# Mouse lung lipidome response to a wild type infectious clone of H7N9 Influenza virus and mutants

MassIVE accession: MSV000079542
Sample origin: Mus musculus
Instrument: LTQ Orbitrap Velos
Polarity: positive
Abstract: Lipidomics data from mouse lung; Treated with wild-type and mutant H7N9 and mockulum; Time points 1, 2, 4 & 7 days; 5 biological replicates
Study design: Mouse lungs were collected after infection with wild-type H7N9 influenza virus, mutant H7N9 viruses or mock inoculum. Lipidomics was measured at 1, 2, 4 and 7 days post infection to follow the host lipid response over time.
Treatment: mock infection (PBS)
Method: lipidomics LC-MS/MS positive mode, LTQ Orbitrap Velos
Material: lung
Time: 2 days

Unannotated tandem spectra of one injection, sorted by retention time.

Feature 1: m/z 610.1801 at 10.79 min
147.0658 3
149.0439 44
167.0544 10
221.0830 54
225.0413 6
239.0934 28
266.9973 17
268.9767 5
281.0496 34
285.0080 100
299.0601 45
326.9651 3
339.0397 3
344.9744 16
355.0677 91
400.9822 28
415.0328 7
418.9922 18

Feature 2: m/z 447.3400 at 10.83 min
99.1084 15
141.1255 55
141.8759 3
148.9826 9
289.0253 100
290.0998 3
307.1267 34
343.0965 4
384.1625 7
387.0979 4
391.3844 6
402.2608 7
403.3716 4
415.2569 3
429.2283 18
430.2109 13
431.1662 77
438.8695 3

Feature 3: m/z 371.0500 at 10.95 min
111.0411 5
129.0438 23
147.0833 25
194.9711 20
209.1641 5
241.0789 36
259.1141 100
268.2501 63
269.0711 5
295.1035 11
311.1157 40
312.2804 8
325.2988 7
326.2486 6
329.0692 84
353.0185 46
354.1116 9
355.0482 41

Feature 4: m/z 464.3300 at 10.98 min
157.1017 4
243.2251 9
298.1402 5
307.2847 4
374.9951 5
383.4246 4
387.3167 4
390.2706 5
401.3572 16
405.3878 6
406.3737 5
408.1180 17
409.1986 5
419.3288 63
433.4741 7
434.2800 16
446.2374 30
447.1290 100

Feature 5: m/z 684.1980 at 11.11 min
147.0650 2
149.0440 27
167.0543 5
209.0088 2
221.0825 34
223.0619 5
225.0415 28
239.0933 15
281.0492 11
285.0079 20
299.0595 11
341.0159 59
355.0674 60
359.0262 100
400.9822 10
418.9889 5
429.0854 31
475.0041 5

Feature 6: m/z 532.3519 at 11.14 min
319.1073 4
375.1698 100
431.2319 79
487.2941 26
532.3514 5

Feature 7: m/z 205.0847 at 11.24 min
107.0888 5
109.1020 15
121.0775 8
123.1661 7
133.0956 4
135.0184 12
145.1310 16
149.1632 46
163.0551 48
164.0223 100
177.1244 52
187.1685 72
188.2222 24

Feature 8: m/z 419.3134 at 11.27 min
127.0957 49
149.0700 13
168.9971 4
183.0826 10
237.2658 4
245.1779 4
275.1489 100
293.1373 34
301.2559 5
356.2881 4
359.0096 6
363.2280 5
374.2250 5
377.0876 3
383.3905 9
401.2828 31
402.2132 6
410.9319 6

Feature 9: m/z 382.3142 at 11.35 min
103.0929 100
175.0612 47
176.0404 6
221.1639 6
266.1648 3
269.1567 6
279.0772 4
285.8674 3
287.0333 3
322.2364 4
337.2086 80
338.0915 8
339.2300 5
346.1823 12
347.1234 7
352.3697 6
364.1680 70
365.2503 43

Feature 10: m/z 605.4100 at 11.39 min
247.3003 5
249.2497 3
265.2319 13
267.3208 4
321.3584 4
361.2997 2
448.3420 3
531.4977 4
542.3030 8
545.4097 5
546.4026 16
547.3823 100
549.4922 2
559.4726 7
560.4309 15
587.3827 6
588.5085 6

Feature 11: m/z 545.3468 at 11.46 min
165.2079 10
184.0685 13
351.4170 10
359.2886 9
381.4215 11
408.9230 10
464.4640 10
465.0933 10
471.3470 10
482.2296 18
485.2786 33
487.2417 15
500.3879 12
510.4259 12
527.4831 100
528.4027 27
536.4230 19
537.1375 10

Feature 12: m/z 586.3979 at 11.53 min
181.0561 10
293.2285 12
387.3012 10
391.3150 12
425.0211 11
431.2935 17
486.8001 26
487.4619 59
495.3548 10
505.4346 38
523.4205 33
526.2486 19
528.1861 30
541.4283 22
551.5598 10
567.9689 14
568.6805 51
569.4882 100
